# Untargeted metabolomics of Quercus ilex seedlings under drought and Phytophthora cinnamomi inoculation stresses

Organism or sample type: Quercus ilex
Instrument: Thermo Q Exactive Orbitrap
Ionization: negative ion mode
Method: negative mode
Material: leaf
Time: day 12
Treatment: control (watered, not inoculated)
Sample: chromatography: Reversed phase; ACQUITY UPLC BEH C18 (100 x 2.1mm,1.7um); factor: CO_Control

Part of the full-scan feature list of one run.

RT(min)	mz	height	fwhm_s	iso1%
4.62	437.0255	8.4e5	3	25
4.63	261.0879	1.3e6	2	17
4.63	361.1114	2.2e6	3	12
4.64	391.1011	2.2e6	3	17
4.64	363.1197	1.8e6	3	18
4.64	407.1170	1.4e6	3	16
4.65	397.1350	8.1e6	3	16
4.65	533.1873	6.9e6	3	25
4.65	543.1929	3.3e6	3	26
4.65	547.0857	1.9e6	3	25
4.65	517.0959	1.9e6	3	20
4.65	351.1294	1.6e6	3	19
4.65	189.0768	1.5e6	3	11
4.65	563.1015	1.1e6	3	26
4.65	325.0927	1.0e6	3	-
4.65	399.0355	3.0e6	2	23
4.65	361.0929	1.7e6	3	20
4.65	465.1224	1.6e6	3	19
4.66	865.1983	2.5e6	11	51
4.66	471.1718	2.0e6	4	22
4.66	341.0874	8.8e5	3	17
4.66	325.1137	8.4e5	3	-
4.66	382.1142	9.3e6	3	19
4.66	569.1697	2.5e6	3	23
4.66	553.1538	2.0e6	3	19
4.66	107.0502	1.7e6	3	7
4.67	151.0399	7.0e6	55	-
4.67	493.1539	6.3e6	2	21
4.67	371.0981	6.0e6	3	18
4.67	379.1606	4.2e6	3	16
4.67	435.1294	3.2e6	3	24
4.67	477.1380	2.9e6	3	19
4.67	415.1375	1.9e6	2	18
4.67	481.1350	9.1e5	3	-
4.68	463.1822	8.6e6	3	23
4.68	322.0930	1.6e6	3	19
4.68	459.1507	1.4e6	3	23
4.68	531.1689	1.0e6	3	26
4.68	441.1377	3.0e6	3	20
4.68	519.2055	1.5e6	2	19
4.69	199.0975	2.3e6	4	11
4.69	349.1501	1.1e6	3	21
4.69	879.2144	8.7e5	3	56
4.69	431.1193	5.8e6	3	20
4.69	591.1869	2.5e6	3	34
4.69	353.1215	2.2e6	3	20
4.69	527.0645	2.2e6	3	61
4.69	337.0928	1.2e6	3	18
4.69	239.1288	9.8e5	3	-
4.70	285.1343	6.0e6	3	15
4.70	391.1221	3.5e6	3	17
4.70	421.1116	3.4e6	3	14
4.70	443.0937	9.2e5	3	15
4.71	113.9887	6.8e6	5	-
4.71	409.1714	1.1e6	7	21
4.71	377.1814	9.3e5	3	24
4.71	515.2341	9.3e5	3	25
4.71	543.1928	3.1e6	3	23
4.71	387.1295	2.4e6	3	18
4.71	449.2028	1.9e6	3	22
4.72	225.0767	2.0e6	2	14
4.72	121.0293	9.0e5	3	-
4.72	157.0505	3.0e6	3	9
4.72	301.0903	1.7e6	3	14
4.73	407.1557	1.5e6	3	20
4.73	361.1502	1.3e6	4	22
4.73	453.1764	9.8e5	3	28
4.73	216.9283	9.6e5	23	-
4.73	365.0641	8.3e5	3	-
4.74	395.1921	9.4e6	2	18
4.74	329.0877	8.8e6	3	16
4.74	443.0806	6.1e6	3	17
4.74	349.1864	1.4e6	2	14
4.74	375.0931	1.1e6	3	17
4.74	427.0645	1.0e6	3	-
4.74	447.1641	8.5e5	2	21
4.74	533.1872	2.5e6	3	24
4.74	487.1820	2.2e6	2	22
4.74	523.1445	1.4e6	3	31
4.75	525.2184	2.0e6	3	24
4.75	293.1242	1.0e6	3	-
4.75	465.1224	5.4e6	3	18
4.75	409.0597	2.4e6	3	20
4.75	387.1063	1.0e6	2	-
4.76	337.0928	4.7e6	3	17
4.76	399.0930	1.7e6	3	16
4.76	469.1327	1.5e6	2	21
4.76	277.0692	8.8e5	3	-
4.76	373.1502	5.8e6	3	18
4.76	517.1921	5.2e6	2	25
4.76	221.0818	9.1e5	3	-
4.76	471.1718	8.8e5	3	22
4.77	609.1460	2.5e6	3	30
4.77	443.1557	1.2e6	3	29
4.77	447.1506	2.3e6	4	22
4.77	451.2186	1.8e6	3	22
4.77	407.0982	1.8e6	3	22
4.77	373.0926	8.5e5	2	26
4.78	475.1819	3.5e6	2	22
4.78	521.1870	3.2e6	3	23
4.78	369.0824	1.6e6	3	19
4.78	601.2137	1.2e6	3	27
4.78	621.1979	9.2e5	3	31
4.78	589.1748	8.4e5	2	23
4.78	417.1401	5.6e6	2	19
4.78	541.1923	4.8e6	3	26
4.78	461.1643	2.5e6	3	22
4.78	587.1979	2.3e6	2	30
4.78	485.1275	1.0e6	2	23
4.78	555.2078	9.9e5	3	33
4.78	627.2291	9.4e5	2	27
4.78	243.0872	9.2e5	3	-
4.78	445.1480	8.4e5	3	23
4.79	299.0770	2.0e6	3	15
4.80	413.0700	6.2e6	3	16
4.80	235.9260	2.4e6	27	-
4.80	407.1345	1.4e6	3	19
4.80	135.0450	9.9e5	3	-
4.80	595.0936	9.7e5	3	33
4.80	347.1344	3.1e6	3	17
4.80	345.0824	1.1e6	3	18
4.81	431.1192	3.9e6	3	21
4.81	465.1038	2.4e6	3	23
4.81	561.1399	2.1e6	3	38
4.81	199.0975	9.2e5	3	-
4.81	425.0854	2.6e6	3	16
4.81	525.1975	1.4e6	3	28
4.81	441.1014	1.2e6	3	26
4.82	395.0956	3.2e6	3	17
4.82	385.1138	2.9e6	3	20
4.82	78.9590	2.9e6	30	-
4.82	110.9757	2.0e6	12	-
4.82	263.0594	1.1e6	2	-
4.83	515.1977	9.4e6	3	25
4.83	403.1608	4.9e6	2	21
4.83	419.1559	3.3e6	2	19
4.83	407.1094	2.8e6	3	20
4.83	431.1920	2.4e6	3	21
4.83	729.1454	1.2e6	2	48
4.83	487.1437	1.1e6	3	25
4.83	583.1847	1.1e6	3	36
4.83	567.1691	9.3e5	3	22
4.83	397.1349	7.5e6	3	17
4.83	465.1223	4.7e6	3	16
4.83	567.1919	4.2e6	3	31
4.83	395.1920	4.0e6	3	18
4.83	635.1793	1.8e6	2	26
4.83	351.1294	1.8e6	3	16
4.83	189.0768	1.8e6	3	9
4.83	471.1484	1.5e6	3	25
4.83	449.1067	1.2e6	3	14
4.83	359.1345	1.0e6	3	23
4.84	172.0978	1.1e6	3	-
4.84	463.1757	8.9e5	3	25
4.84	411.1871	3.5e6	3	19
4.84	543.1926	2.4e6	3	25
4.84	521.2028	2.0e6	2	28
4.85	491.1771	2.2e6	3	27
4.85	509.1507	2.0e6	3	22
4.85	583.2034	1.2e6	3	28
4.85	343.1395	6.4e6	3	18
4.85	457.1327	3.9e6	3	20
4.85	571.2030	3.7e6	3	24
4.85	425.1429	8.5e5	3	22
4.86	201.1132	2.1e6	3	11
4.86	287.0560	1.1e6	3	21
4.86	387.1660	9.6e5	2	24
4.86	365.1813	2.0e6	3	16
4.87	675.2079	9.9e5	3	35
4.87	471.1717	9.6e5	3	19
4.87	535.2027	8.8e5	3	23
4.87	489.1977	8.4e5	3	29
4.87	391.1608	4.8e6	3	18
4.87	78.9590	2.9e6	4	-
4.87	349.1501	1.5e6	3	15
4.88	545.2084	1.9e6	3	27
4.88	459.1488	1.1e6	3	22
4.88	373.0926	1.0e6	2	18
4.89	461.1642	4.4e6	3	21
4.89	445.1481	1.5e6	3	18
4.89	565.1673	1.2e6	3	31
4.89	539.1766	3.3e6	6	27
4.89	199.0587	2.9e6	3	8
4.89	427.1818	2.1e6	3	20
4.89	447.1871	1.3e6	3	24
4.89	595.0937	1.2e6	3	34
4.89	383.1475	1.2e6	3	-
4.89	347.1707	8.7e5	3	22
4.90	403.1607	3.1e6	3	18
4.91	587.1977	4.6e6	3	31
4.91	519.2075	1.9e6	3	26
4.91	639.1690	1.5e6	3	25
4.91	609.1803	1.1e6	3	34
4.91	655.1854	9.3e5	3	32
4.91	100.9335	4.9e6	18	-
4.91	405.1299	1.9e6	3	24
4.91	327.1083	1.0e6	3	15
4.92	363.1659	4.1e6	3	18
4.92	443.1554	4.0e6	3	23
4.92	593.2061	1.4e6	3	24
